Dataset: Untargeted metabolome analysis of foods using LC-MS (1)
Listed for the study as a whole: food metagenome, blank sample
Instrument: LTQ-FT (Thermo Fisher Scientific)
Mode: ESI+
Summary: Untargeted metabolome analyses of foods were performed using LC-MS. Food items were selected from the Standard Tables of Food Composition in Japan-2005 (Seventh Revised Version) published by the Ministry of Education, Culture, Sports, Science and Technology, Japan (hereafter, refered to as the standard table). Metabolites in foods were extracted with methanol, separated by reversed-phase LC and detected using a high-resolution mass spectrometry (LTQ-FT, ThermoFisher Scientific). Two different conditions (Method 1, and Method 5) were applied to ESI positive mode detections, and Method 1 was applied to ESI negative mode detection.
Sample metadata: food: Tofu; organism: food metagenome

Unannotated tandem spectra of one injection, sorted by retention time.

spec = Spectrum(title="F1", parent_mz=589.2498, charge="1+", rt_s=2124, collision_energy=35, peak_list={166.015: 14, 278.156: 26, 295.215: 1000, 399.295: 18, 427.116: 12, 434.019: 20, 456.353: 40, 514.310: 21, 515.793: 21, 520.467: 17, 526.439: 16, 528.547: 17, 535.813: 18, 545.590: 10, 551.568: 16, 563.356: 23, 565.790: 19, 566.957: 30, 571.365: 25, 577.515: 41, 579.804: 13, 582.339: 42})

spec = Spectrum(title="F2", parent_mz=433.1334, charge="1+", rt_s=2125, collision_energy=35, peak_list={126.922: 1000, 127.992: 199, 144.976: 99, 145.860: 45, 162.966: 146, 163.986: 37, 186.861: 27, 270.933: 83, 271.944: 70, 288.951: 177, 290.022: 68, 305.252: 18, 307.041: 230, 308.101: 116, 397.120: 28, 398.180: 49, 405.386: 26, 410.489: 18, 415.152: 34, 416.300: 49, 418.099: 36, 425.110: 35})

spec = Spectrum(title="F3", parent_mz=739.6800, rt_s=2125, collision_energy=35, peak_list={499.457: 206, 679.600: 187, 680.713: 333, 681.843: 255, 691.241: 220, 701.319: 335, 702.059: 201, 706.337: 218, 708.782: 317, 709.692: 271, 714.551: 216, 715.589: 519, 717.701: 1000, 720.839: 665, 722.905: 195, 723.934: 454, 724.659: 244, 726.532: 469, 727.755: 618, 728.496: 440, 729.469: 703, 731.323: 196})

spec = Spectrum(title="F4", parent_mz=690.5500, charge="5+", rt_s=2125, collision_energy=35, peak_list={510.217: 193, 573.578: 275, 574.368: 85, 630.347: 200, 664.219: 178, 665.107: 92, 673.889: 93, 675.315: 180, 678.212: 148, 679.655: 129, 681.593: 96, 730.523: 80, 802.308: 141, 805.845: 97, 820.514: 233, 1095.771: 209, 1943.651: 1000, 1971.497: 114, 1978.870: 95, 1990.109: 118, 1997.293: 148, 1998.206: 223})

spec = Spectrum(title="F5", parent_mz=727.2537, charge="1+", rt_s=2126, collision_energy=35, peak_list={295.169: 1000, 433.083: 225, 538.891: 12, 572.646: 13, 590.837: 21, 592.584: 12, 606.259: 11, 639.764: 10, 651.236: 10, 652.212: 11, 656.432: 16, 675.870: 21, 677.788: 16, 694.299: 41, 694.983: 28, 698.523: 12, 699.595: 19, 703.880: 34, 705.319: 23, 708.886: 18, 711.972: 17, 716.481: 28})

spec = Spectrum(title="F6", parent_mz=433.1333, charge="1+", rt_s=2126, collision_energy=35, peak_list={126.883: 1000, 127.937: 322, 145.003: 140, 159.137: 58, 162.893: 104, 163.862: 40, 186.801: 53, 270.940: 39, 271.927: 103, 289.033: 165, 290.018: 122, 302.157: 22, 306.921: 155, 307.830: 111, 319.041: 20, 397.224: 25, 398.124: 53, 403.267: 16, 416.250: 135, 418.156: 24, 424.293: 28, 424.951: 44})

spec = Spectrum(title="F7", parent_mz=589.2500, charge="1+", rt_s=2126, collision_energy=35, peak_list={165.918: 75, 276.982: 16, 295.081: 1000, 353.247: 17, 455.288: 13, 474.347: 40, 484.943: 45, 496.393: 27, 498.539: 16, 524.505: 68, 538.812: 34, 539.695: 116, 541.349: 56, 555.326: 120, 562.952: 20, 566.284: 112, 575.029: 29, 577.724: 68, 580.420: 157})

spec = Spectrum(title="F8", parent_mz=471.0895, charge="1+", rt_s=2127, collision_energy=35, peak_list={174.054: 82, 291.127: 79, 334.210: 58, 345.129: 217, 369.017: 1000, 375.711: 88, 382.265: 66, 383.740: 86, 396.964: 72, 404.850: 227, 407.986: 160, 409.293: 70, 411.083: 292, 413.477: 363, 421.990: 66, 424.996: 59, 439.187: 66, 453.174: 193, 456.976: 120, 459.720: 95, 461.926: 290, 463.708: 64})

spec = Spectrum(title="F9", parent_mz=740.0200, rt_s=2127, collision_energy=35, peak_list={667.498: 227, 677.843: 249, 679.989: 440, 681.805: 295, 692.484: 254, 693.269: 328, 696.790: 442, 698.175: 281, 700.284: 400, 701.461: 728, 703.120: 367, 708.025: 529, 715.792: 763, 716.822: 796, 720.319: 800, 721.464: 776, 723.559: 497, 727.465: 670, 728.677: 1000, 729.695: 920, 730.736: 244, 731.653: 335})

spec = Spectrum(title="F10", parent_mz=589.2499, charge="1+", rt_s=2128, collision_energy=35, peak_list={295.110: 1000, 389.197: 36, 408.984: 100, 416.360: 76, 427.310: 102, 433.234: 93, 456.972: 70, 463.547: 188, 466.651: 493, 467.383: 59, 476.337: 53, 529.283: 49, 556.125: 225, 571.154: 89})

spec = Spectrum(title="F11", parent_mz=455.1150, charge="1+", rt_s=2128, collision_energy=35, peak_list={184.952: 91, 185.911: 12, 227.115: 22, 267.142: 81, 295.287: 13, 311.215: 192, 312.229: 17, 329.127: 1000, 330.282: 48, 353.175: 94, 393.189: 692, 394.095: 63, 395.218: 616, 396.162: 52, 403.792: 16, 409.323: 29, 410.491: 20, 418.788: 20, 437.257: 171, 446.451: 37})

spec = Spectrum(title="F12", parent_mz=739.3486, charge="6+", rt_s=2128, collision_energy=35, peak_list={701.499: 101, 718.622: 62, 728.990: 71, 821.857: 67, 844.098: 61, 852.580: 68, 853.430: 89, 856.209: 67, 862.010: 60, 867.892: 81, 1892.744: 116, 1898.561: 116, 1926.227: 155, 1955.214: 94, 1960.384: 313, 1976.191: 237, 1983.379: 99, 1993.304: 113, 1994.082: 373, 1995.332: 762, 1996.848: 125, 1998.007: 1000})

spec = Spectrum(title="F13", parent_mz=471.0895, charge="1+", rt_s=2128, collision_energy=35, peak_list={175.827: 147, 245.030: 49, 327.184: 126, 333.812: 84, 345.240: 229, 369.085: 1000, 381.145: 84, 382.162: 60, 385.212: 125, 386.073: 42, 407.220: 266, 407.824: 329, 409.332: 97, 411.004: 268, 413.412: 904, 437.674: 45, 445.389: 202, 448.028: 161, 448.858: 82, 452.401: 88, 453.291: 488, 462.362: 183})

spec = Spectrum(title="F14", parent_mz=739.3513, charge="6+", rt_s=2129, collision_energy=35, peak_list={713.133: 157, 716.162: 106, 717.663: 89, 720.642: 100, 728.203: 96, 729.606: 94, 807.791: 90, 842.266: 134, 845.408: 136, 852.492: 139, 868.147: 122, 1851.975: 130, 1930.351: 273, 1959.686: 188, 1967.515: 171, 1972.408: 683, 1982.447: 106, 1986.932: 207, 1988.282: 600, 1989.610: 1000, 1993.271: 175, 1996.827: 228})

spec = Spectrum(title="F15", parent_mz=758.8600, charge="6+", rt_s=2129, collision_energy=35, peak_list={707.986: 186, 712.790: 260, 720.752: 203, 736.906: 164, 738.633: 169, 740.190: 184, 748.252: 389, 842.209: 202, 860.528: 170, 1044.805: 184, 1779.363: 323, 1935.738: 211, 1941.531: 271, 1946.861: 284, 1957.640: 375, 1970.133: 1000, 1977.158: 349, 1979.465: 682, 1981.414: 180, 1991.582: 735, 1993.906: 723, 1999.835: 547})

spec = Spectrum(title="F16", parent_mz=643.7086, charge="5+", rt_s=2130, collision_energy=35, peak_list={614.629: 353, 631.903: 368, 634.575: 415, 635.336: 325, 734.399: 397, 738.093: 750, 738.721: 1000, 742.798: 505, 757.962: 301, 762.405: 772, 768.012: 358, 772.385: 365, 776.506: 302, 809.662: 374, 818.935: 501, 819.586: 530, 1974.281: 395, 1976.861: 451, 1982.058: 441, 1984.645: 405, 1987.680: 350, 1995.923: 485})

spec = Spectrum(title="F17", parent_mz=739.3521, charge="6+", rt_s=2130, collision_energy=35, peak_list={695.744: 284, 716.432: 350, 717.148: 314, 720.782: 317, 721.694: 274, 726.822: 344, 728.014: 251, 729.326: 368, 730.356: 295, 824.582: 275, 834.820: 231, 844.427: 234, 849.911: 220, 856.197: 304, 858.119: 207, 867.525: 216, 941.568: 235, 1095.469: 223, 1955.801: 1000, 1956.503: 312, 1972.710: 213, 1984.637: 243})

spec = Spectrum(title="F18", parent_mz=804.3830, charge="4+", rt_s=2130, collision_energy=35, peak_list={761.264: 391, 767.795: 477, 791.835: 287, 793.561: 450, 848.099: 290, 904.111: 285, 940.764: 372, 941.696: 365, 984.267: 926, 1017.439: 313, 1018.202: 883, 1023.590: 935, 1024.363: 583, 1029.670: 359, 1912.810: 354, 1926.600: 283, 1937.989: 378, 1964.743: 777, 1970.289: 1000, 1977.898: 665, 1991.033: 687, 1991.970: 667})

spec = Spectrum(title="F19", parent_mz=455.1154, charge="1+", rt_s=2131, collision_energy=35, peak_list={185.117: 51, 267.115: 106, 293.267: 13, 300.295: 16, 311.133: 193, 312.020: 16, 329.103: 1000, 330.176: 48, 353.277: 78, 384.185: 14, 390.736: 10, 393.235: 523, 394.314: 48, 395.222: 562, 396.293: 45, 425.152: 16, 437.115: 127, 438.190: 49, 442.740: 15, 446.174: 13})

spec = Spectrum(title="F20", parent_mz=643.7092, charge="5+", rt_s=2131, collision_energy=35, peak_list={632.103: 176, 635.138: 364, 706.420: 248, 710.890: 208, 734.086: 172, 738.545: 645, 742.812: 440, 743.589: 184, 758.196: 302, 762.247: 521, 763.587: 174, 768.173: 195, 772.226: 387, 809.863: 371, 813.269: 337, 819.173: 685, 1954.373: 194, 1962.087: 229, 1977.802: 1000, 1983.556: 242, 1997.222: 212, 1998.410: 481})

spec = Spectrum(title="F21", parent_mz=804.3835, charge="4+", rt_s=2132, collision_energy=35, peak_list={648.308: 183, 761.659: 137, 767.946: 234, 772.077: 241, 791.967: 195, 793.439: 230, 819.081: 166, 847.284: 147, 856.626: 197, 947.047: 147, 984.373: 386, 985.757: 143, 986.745: 171, 1012.306: 171, 1018.337: 399, 1023.892: 612, 1029.973: 151, 1227.998: 137, 1944.621: 1000, 1993.648: 270, 1995.014: 200, 1997.951: 241})

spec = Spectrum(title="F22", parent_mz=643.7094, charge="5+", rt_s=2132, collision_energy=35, peak_list={607.849: 182, 614.489: 364, 631.594: 252, 635.236: 270, 706.465: 285, 710.680: 250, 738.602: 500, 742.619: 317, 743.581: 193, 761.804: 428, 762.572: 392, 768.177: 353, 772.131: 208, 810.194: 242, 813.095: 212, 819.072: 1000, 819.987: 180, 1957.050: 307, 1960.019: 504, 1966.363: 284, 1978.823: 253, 1979.517: 190})

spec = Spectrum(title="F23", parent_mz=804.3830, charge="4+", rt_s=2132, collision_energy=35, peak_list={767.831: 303, 793.484: 542, 856.974: 275, 943.603: 241, 946.958: 263, 978.290: 263, 984.471: 432, 986.498: 255, 990.196: 359, 1017.821: 448, 1018.624: 304, 1023.565: 416, 1024.398: 387, 1227.905: 250, 1783.548: 280, 1914.353: 279, 1951.492: 268, 1952.203: 240, 1975.012: 276, 1976.291: 379, 1980.783: 469, 1997.163: 1000})

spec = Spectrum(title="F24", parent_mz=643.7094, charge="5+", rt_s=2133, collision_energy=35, peak_list={631.943: 402, 635.110: 551, 706.400: 389, 710.749: 394, 738.429: 947, 739.226: 368, 742.445: 349, 743.112: 415, 758.101: 369, 761.973: 704, 762.816: 471, 767.743: 365, 768.553: 394, 772.174: 602, 773.205: 416, 810.098: 360, 813.207: 401, 819.055: 1000, 819.834: 603, 1981.944: 916, 1989.828: 520, 1997.243: 750})

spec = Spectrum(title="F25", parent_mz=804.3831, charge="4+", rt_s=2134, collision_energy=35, peak_list={648.327: 195, 772.451: 295, 789.219: 321, 791.799: 218, 793.450: 400, 818.851: 198, 847.575: 226, 857.235: 212, 941.454: 208, 984.573: 261, 986.239: 367, 1012.091: 200, 1013.335: 230, 1017.249: 244, 1018.170: 625, 1023.944: 1000, 1028.966: 205, 1029.988: 207, 1228.455: 263, 1920.574: 341, 1985.000: 690, 1985.936: 699})

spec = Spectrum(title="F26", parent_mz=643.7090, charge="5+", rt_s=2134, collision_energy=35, peak_list={614.807: 178, 635.673: 126, 762.099: 79, 763.897: 82, 768.684: 89, 810.138: 137, 819.412: 234, 1876.707: 143, 1909.173: 100, 1939.186: 103, 1940.275: 97, 1942.666: 104, 1946.535: 207, 1951.609: 1000, 1961.145: 130, 1964.520: 162, 1966.609: 150, 1975.977: 102, 1987.669: 82, 1991.383: 123, 1993.562: 247, 1994.813: 167})

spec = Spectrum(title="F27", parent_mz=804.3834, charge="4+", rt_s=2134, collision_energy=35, peak_list={767.909: 89, 772.510: 190, 791.891: 116, 819.073: 166, 847.354: 110, 856.893: 136, 861.633: 125, 984.753: 137, 985.957: 137, 986.721: 89, 1018.064: 323, 1018.918: 97, 1023.496: 206, 1024.266: 245, 1227.712: 91, 1867.779: 343, 1946.505: 152, 1949.516: 1000, 1970.139: 173, 1972.432: 111, 1973.797: 148, 1994.873: 204})

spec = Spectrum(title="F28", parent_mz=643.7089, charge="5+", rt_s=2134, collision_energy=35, peak_list={614.672: 264, 631.647: 250, 633.792: 154, 635.078: 265, 738.457: 487, 742.785: 268, 743.771: 169, 748.232: 147, 760.883: 232, 762.110: 575, 764.064: 177, 767.995: 251, 772.209: 359, 773.354: 211, 809.596: 273, 813.432: 256, 819.214: 587, 1955.317: 146, 1979.992: 147, 1987.978: 395, 1990.143: 1000, 1996.343: 508})

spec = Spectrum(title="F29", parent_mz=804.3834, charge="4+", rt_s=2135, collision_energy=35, peak_list={648.328: 148, 761.346: 141, 768.125: 203, 772.232: 209, 819.141: 145, 847.398: 178, 856.732: 206, 941.361: 141, 983.981: 153, 986.451: 294, 1015.696: 198, 1017.394: 172, 1018.165: 257, 1023.846: 390, 1227.893: 164, 1963.337: 482, 1966.901: 268, 1986.024: 270, 1989.169: 294, 1991.547: 263, 1996.282: 177, 1998.191: 1000})

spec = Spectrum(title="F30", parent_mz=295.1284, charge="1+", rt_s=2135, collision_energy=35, peak_list={120.099: 125, 148.951: 10, 165.986: 1000, 232.120: 18, 277.138: 27, 278.139: 99})

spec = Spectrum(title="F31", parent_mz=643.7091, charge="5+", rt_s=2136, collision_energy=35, peak_list={607.500: 181, 631.784: 201, 634.847: 170, 711.186: 193, 738.499: 1000, 740.943: 183, 742.778: 334, 762.175: 206, 763.171: 163, 772.462: 325, 809.505: 256, 818.955: 407, 819.617: 462, 1928.038: 205, 1969.599: 184, 1972.932: 221, 1974.978: 273, 1975.664: 200, 1977.621: 251, 1993.623: 417, 1995.523: 594, 1999.399: 441})

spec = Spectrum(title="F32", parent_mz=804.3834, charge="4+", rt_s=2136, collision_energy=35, peak_list={648.348: 374, 772.082: 337, 792.466: 283, 793.461: 499, 819.266: 355, 848.070: 291, 856.996: 640, 861.404: 404, 983.939: 484, 986.481: 810, 1012.397: 399, 1017.893: 1000, 1023.305: 444, 1024.085: 644, 1228.039: 524, 1925.669: 607, 1936.708: 443, 1971.812: 471, 1980.529: 678, 1984.633: 314, 1987.185: 536, 1999.772: 348})

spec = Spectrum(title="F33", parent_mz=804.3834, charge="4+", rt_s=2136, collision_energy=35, peak_list={648.388: 463, 761.361: 365, 767.832: 527, 792.843: 447, 793.526: 392, 795.915: 341, 819.335: 579, 847.539: 521, 856.507: 520, 942.207: 376, 958.977: 325, 984.153: 589, 985.938: 747, 1017.910: 942, 1018.682: 382, 1023.753: 778, 1029.764: 516, 1227.964: 508, 1966.841: 962, 1980.536: 645, 1993.855: 426, 1999.953: 1000})

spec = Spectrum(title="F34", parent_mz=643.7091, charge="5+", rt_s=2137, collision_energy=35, peak_list={614.659: 375, 631.519: 480, 634.895: 381, 706.306: 376, 710.860: 493, 734.162: 350, 738.577: 1000, 742.760: 914, 762.257: 474, 762.938: 420, 768.454: 413, 809.597: 427, 813.255: 381, 819.076: 960, 1888.154: 373, 1936.537: 410, 1937.428: 501, 1946.104: 390, 1969.517: 583, 1972.353: 326, 1979.302: 332, 1994.702: 759})

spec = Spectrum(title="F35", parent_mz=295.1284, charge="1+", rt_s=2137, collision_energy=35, peak_list={120.008: 129, 166.079: 1000, 232.128: 18, 277.125: 27, 278.169: 118})

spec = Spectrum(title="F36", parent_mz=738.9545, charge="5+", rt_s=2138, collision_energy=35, peak_list={629.784: 327, 695.741: 921, 696.602: 331, 710.406: 312, 712.471: 318, 713.275: 704, 716.022: 638, 716.871: 735, 730.497: 414, 796.147: 259, 831.873: 264, 849.378: 423, 862.752: 290, 863.648: 434, 877.553: 258, 881.448: 780, 891.661: 656, 1095.343: 621, 1096.133: 371, 1967.832: 1000, 1990.154: 269, 1992.001: 482})

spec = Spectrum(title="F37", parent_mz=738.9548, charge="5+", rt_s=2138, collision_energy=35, peak_list={695.553: 606, 713.157: 345, 716.362: 590, 721.479: 206, 723.735: 199, 791.686: 291, 849.235: 192, 864.014: 226, 881.528: 397, 887.573: 185, 891.342: 616, 1095.422: 212, 1879.771: 221, 1890.127: 315, 1913.484: 424, 1918.931: 317, 1959.706: 189, 1964.042: 1000, 1969.579: 589, 1975.308: 264, 1987.296: 183, 1988.558: 191})

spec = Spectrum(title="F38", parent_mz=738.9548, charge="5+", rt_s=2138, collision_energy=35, peak_list={630.227: 214, 695.732: 756, 696.553: 226, 709.716: 247, 713.031: 216, 716.534: 1000, 730.557: 333, 795.901: 349, 824.767: 214, 863.679: 216, 877.206: 308, 881.150: 296, 881.793: 477, 886.990: 305, 891.504: 400, 892.201: 370, 1095.293: 441, 1923.557: 542, 1936.581: 746, 1955.008: 365, 1984.459: 649, 1997.333: 957})

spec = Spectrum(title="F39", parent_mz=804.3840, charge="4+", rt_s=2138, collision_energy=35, peak_list={648.345: 421, 768.037: 547, 789.106: 418, 789.834: 368, 791.469: 382, 793.831: 546, 796.015: 370, 856.718: 440, 943.492: 340, 947.145: 355, 983.858: 360, 986.500: 546, 990.100: 330, 1017.877: 930, 1018.824: 625, 1023.780: 1000, 1024.495: 365, 1029.421: 453, 1227.886: 339, 1828.389: 338, 1961.199: 335, 1977.145: 460})

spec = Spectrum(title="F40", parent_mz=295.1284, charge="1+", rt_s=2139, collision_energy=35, peak_list={120.044: 126, 165.956: 1000, 232.089: 15, 277.168: 31, 278.116: 76})

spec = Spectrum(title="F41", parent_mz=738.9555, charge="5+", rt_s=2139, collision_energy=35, peak_list={695.304: 344, 696.083: 676, 712.834: 255, 716.420: 684, 730.290: 321, 824.662: 386, 838.604: 298, 849.549: 394, 867.074: 351, 881.485: 318, 891.414: 341, 892.145: 345, 1095.207: 402, 1885.130: 544, 1908.921: 245, 1934.262: 374, 1969.737: 230, 1975.620: 340, 1980.484: 275, 1993.599: 720, 1996.074: 1000, 1997.595: 345})

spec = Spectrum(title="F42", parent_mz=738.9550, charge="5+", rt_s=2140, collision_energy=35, peak_list={695.616: 822, 715.877: 235, 716.663: 731, 721.478: 278, 730.339: 252, 795.916: 279, 824.720: 283, 831.378: 291, 881.194: 345, 881.865: 325, 887.613: 289, 891.418: 455, 1095.205: 318, 1913.035: 317, 1933.501: 252, 1938.394: 323, 1957.315: 1000, 1966.140: 474, 1968.928: 362, 1976.769: 306, 1980.838: 492, 1986.051: 350})

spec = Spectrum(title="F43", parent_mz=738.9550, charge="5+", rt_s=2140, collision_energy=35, peak_list={630.193: 179, 695.554: 343, 696.491: 129, 710.690: 126, 713.246: 180, 716.272: 486, 716.969: 174, 724.515: 163, 730.229: 212, 795.882: 154, 876.683: 180, 881.874: 171, 891.477: 317, 1095.517: 226, 1948.743: 271, 1950.230: 189, 1971.640: 281, 1972.363: 1000, 1978.209: 237, 1986.064: 460, 1988.724: 305, 1997.017: 182})

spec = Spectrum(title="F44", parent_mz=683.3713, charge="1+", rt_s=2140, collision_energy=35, peak_list={327.238: 11, 329.238: 22, 337.074: 79, 355.230: 24, 381.250: 12, 409.286: 23, 424.331: 16, 426.390: 73, 436.222: 166, 454.278: 1000, 520.525: 21, 523.283: 32, 533.434: 22, 539.455: 30, 550.339: 228, 551.339: 415, 568.309: 870, 614.514: 24, 630.725: 15, 648.355: 21, 665.446: 41, 666.510: 68})

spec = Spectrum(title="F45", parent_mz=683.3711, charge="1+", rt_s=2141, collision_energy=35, peak_list={295.111: 25, 337.059: 113, 355.193: 75, 381.453: 40, 409.330: 21, 426.274: 78, 436.258: 143, 454.290: 1000, 523.509: 20, 533.088: 27, 539.446: 31, 550.369: 228, 551.320: 470, 568.431: 717, 570.158: 62, 591.543: 17, 612.823: 23, 641.547: 17, 662.236: 32, 665.901: 63, 666.599: 53, 667.283: 32})

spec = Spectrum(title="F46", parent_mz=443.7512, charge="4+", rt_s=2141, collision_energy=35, peak_list={303.439: 18, 330.603: 11, 341.769: 12, 347.732: 258, 348.469: 10, 352.948: 267, 353.826: 19, 366.879: 193, 373.309: 10, 401.269: 12, 415.460: 24, 472.430: 103, 473.092: 28, 512.387: 16, 521.100: 1000, 559.247: 26, 570.623: 49, 592.506: 12, 732.455: 59, 733.502: 24})

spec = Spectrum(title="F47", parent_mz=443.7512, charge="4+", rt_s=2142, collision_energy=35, peak_list={295.342: 33, 341.766: 29, 344.342: 16, 347.697: 496, 348.391: 39, 352.949: 448, 354.010: 18, 366.925: 401, 401.513: 42, 414.228: 21, 415.461: 45, 472.581: 240, 473.441: 24, 512.070: 27, 520.881: 1000, 521.520: 607, 522.501: 28, 559.320: 27, 570.539: 56, 592.549: 17, 732.401: 94, 733.426: 34})

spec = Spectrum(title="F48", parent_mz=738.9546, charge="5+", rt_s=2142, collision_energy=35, peak_list={630.180: 311, 695.639: 1000, 709.762: 311, 710.912: 368, 713.169: 496, 715.827: 729, 716.627: 965, 721.486: 280, 726.973: 259, 730.821: 402, 831.823: 248, 859.213: 379, 863.211: 420, 881.164: 461, 891.472: 807, 1095.244: 348, 1938.416: 649, 1962.376: 940, 1965.521: 343, 1968.340: 256, 1983.533: 884, 1998.358: 541})

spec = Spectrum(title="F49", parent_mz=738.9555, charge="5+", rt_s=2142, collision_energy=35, peak_list={695.595: 812, 712.812: 564, 716.257: 812, 718.360: 224, 721.650: 204, 726.839: 193, 730.374: 526, 768.486: 216, 796.225: 198, 831.994: 243, 834.377: 237, 867.209: 280, 881.800: 226, 891.511: 597, 1095.427: 369, 1940.367: 187, 1964.676: 486, 1976.276: 404, 1977.911: 621, 1979.183: 1000, 1982.327: 220, 1988.707: 269})

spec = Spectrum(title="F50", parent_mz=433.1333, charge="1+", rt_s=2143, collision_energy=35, peak_list={126.872: 1000, 144.864: 102, 162.926: 138, 186.961: 21, 205.011: 10, 234.943: 13, 246.255: 11, 252.964: 25, 270.890: 191, 288.971: 329, 306.247: 14, 306.965: 256, 327.154: 15, 371.303: 14, 397.051: 33, 415.218: 37})

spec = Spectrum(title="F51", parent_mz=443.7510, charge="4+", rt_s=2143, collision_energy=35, peak_list={295.276: 15, 303.522: 27, 330.417: 13, 344.496: 29, 347.748: 303, 352.927: 291, 366.897: 210, 367.773: 12, 401.426: 30, 413.998: 11, 415.291: 14, 472.519: 144, 512.087: 24, 521.027: 1000, 521.901: 65, 559.419: 18, 570.592: 50, 732.476: 61, 733.478: 19})

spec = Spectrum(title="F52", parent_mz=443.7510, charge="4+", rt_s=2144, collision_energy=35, peak_list={295.545: 10, 303.363: 14, 341.960: 12, 344.361: 20, 347.835: 344, 352.925: 294, 353.805: 20, 366.689: 149, 367.303: 101, 401.591: 37, 414.006: 14, 415.321: 12, 472.478: 113, 473.622: 14, 511.999: 14, 521.080: 1000, 522.079: 75, 559.417: 16, 570.531: 29, 731.850: 14, 732.546: 51, 733.468: 25})

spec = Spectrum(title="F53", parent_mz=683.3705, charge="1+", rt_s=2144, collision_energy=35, peak_list={337.158: 77, 355.015: 75, 381.253: 26, 408.427: 26, 409.337: 88, 426.315: 88, 436.268: 239, 454.342: 1000, 523.403: 46, 533.307: 51, 539.356: 23, 540.356: 22, 549.732: 30, 550.352: 312, 551.383: 478, 568.289: 939, 648.380: 23, 658.402: 23, 665.691: 54, 666.450: 75, 670.099: 56, 674.437: 48})

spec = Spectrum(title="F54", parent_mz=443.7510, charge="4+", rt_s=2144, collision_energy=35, peak_list={295.272: 17, 303.412: 13, 344.763: 18, 347.753: 294, 352.779: 229, 353.427: 127, 366.951: 275, 367.863: 17, 380.714: 12, 401.309: 12, 415.261: 23, 426.199: 15, 472.508: 136, 473.503: 10, 512.082: 18, 521.036: 1000, 521.985: 122, 559.169: 20, 559.999: 14, 570.527: 36, 732.496: 55, 733.365: 18})

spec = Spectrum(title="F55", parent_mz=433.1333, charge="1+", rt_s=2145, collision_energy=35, peak_list={126.912: 1000, 144.894: 89, 162.990: 128, 169.056: 11, 187.160: 25, 205.001: 13, 270.987: 131, 289.002: 247, 307.001: 195, 371.203: 11, 397.137: 65, 413.950: 12, 415.088: 45})

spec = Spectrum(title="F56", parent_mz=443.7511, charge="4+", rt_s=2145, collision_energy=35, peak_list={295.047: 11, 344.388: 11, 347.773: 288, 352.919: 332, 366.846: 238, 415.338: 24, 472.352: 92, 473.048: 32, 512.059: 23, 521.075: 1000, 521.883: 64, 559.218: 15, 570.637: 29, 592.592: 19, 732.417: 60, 733.679: 22})

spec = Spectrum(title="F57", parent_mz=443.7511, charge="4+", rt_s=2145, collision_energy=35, peak_list={295.342: 22, 341.777: 14, 344.335: 16, 347.794: 302, 352.763: 227, 353.372: 96, 354.014: 23, 366.124: 13, 366.953: 223, 367.874: 23, 401.343: 16, 415.469: 29, 426.133: 13, 472.610: 118, 512.198: 23, 521.083: 1000, 522.031: 83, 559.437: 24, 570.385: 27, 570.985: 15, 732.432: 57, 733.610: 23})

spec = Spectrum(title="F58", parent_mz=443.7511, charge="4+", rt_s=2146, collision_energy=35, peak_list={303.344: 10, 341.833: 11, 347.728: 284, 348.552: 31, 352.964: 316, 353.895: 24, 366.936: 295, 401.521: 24, 415.257: 21, 472.531: 111, 512.152: 17, 521.073: 1000, 522.036: 94, 570.662: 39, 571.495: 11, 732.465: 68, 733.424: 15})

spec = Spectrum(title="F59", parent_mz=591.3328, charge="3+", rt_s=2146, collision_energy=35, peak_list={245.043: 47, 373.350: 28, 510.236: 177, 512.133: 32, 521.002: 1000, 522.070: 31, 559.424: 68, 562.339: 55, 562.977: 50, 570.595: 247, 627.139: 230, 633.375: 41, 700.686: 529, 701.616: 44, 732.456: 173, 733.460: 68, 764.670: 246, 765.599: 33, 838.482: 42, 943.538: 35, 1040.648: 74, 1041.721: 40})

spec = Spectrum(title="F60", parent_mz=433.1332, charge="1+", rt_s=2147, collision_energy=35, peak_list={126.974: 1000, 144.910: 110, 162.919: 164, 187.096: 15, 205.086: 12, 252.819: 19, 270.919: 192, 288.957: 281, 306.221: 29, 306.924: 236, 396.967: 99, 415.210: 46})

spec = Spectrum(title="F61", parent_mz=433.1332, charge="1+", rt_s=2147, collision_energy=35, peak_list={126.952: 1000, 127.927: 249, 162.911: 146, 163.862: 27, 169.069: 13, 208.968: 12, 270.899: 129, 271.895: 35, 283.215: 10, 288.914: 261, 289.883: 122, 306.201: 20, 306.997: 236, 308.072: 42, 397.052: 122, 398.185: 37, 415.386: 41, 416.155: 22})

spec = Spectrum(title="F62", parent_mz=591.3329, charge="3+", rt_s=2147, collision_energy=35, peak_list={373.248: 54, 510.230: 234, 520.825: 1000, 521.508: 531, 559.521: 55, 562.298: 115, 562.978: 66, 567.830: 59, 570.307: 250, 571.180: 115, 627.135: 317, 633.463: 53, 700.641: 785, 701.638: 117, 732.427: 222, 733.491: 111, 764.743: 510, 765.608: 56, 838.262: 68, 943.509: 53, 1040.700: 95, 1041.704: 53})

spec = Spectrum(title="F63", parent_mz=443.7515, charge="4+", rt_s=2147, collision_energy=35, peak_list={261.081: 13, 341.977: 14, 347.694: 338, 348.410: 40, 352.943: 349, 353.819: 24, 366.914: 258, 367.875: 16, 401.552: 20, 415.650: 22, 426.389: 25, 472.577: 117, 473.759: 17, 512.022: 27, 521.069: 1000, 522.067: 118, 559.280: 22, 570.472: 36, 571.515: 15, 731.890: 15, 732.510: 66, 733.435: 26})
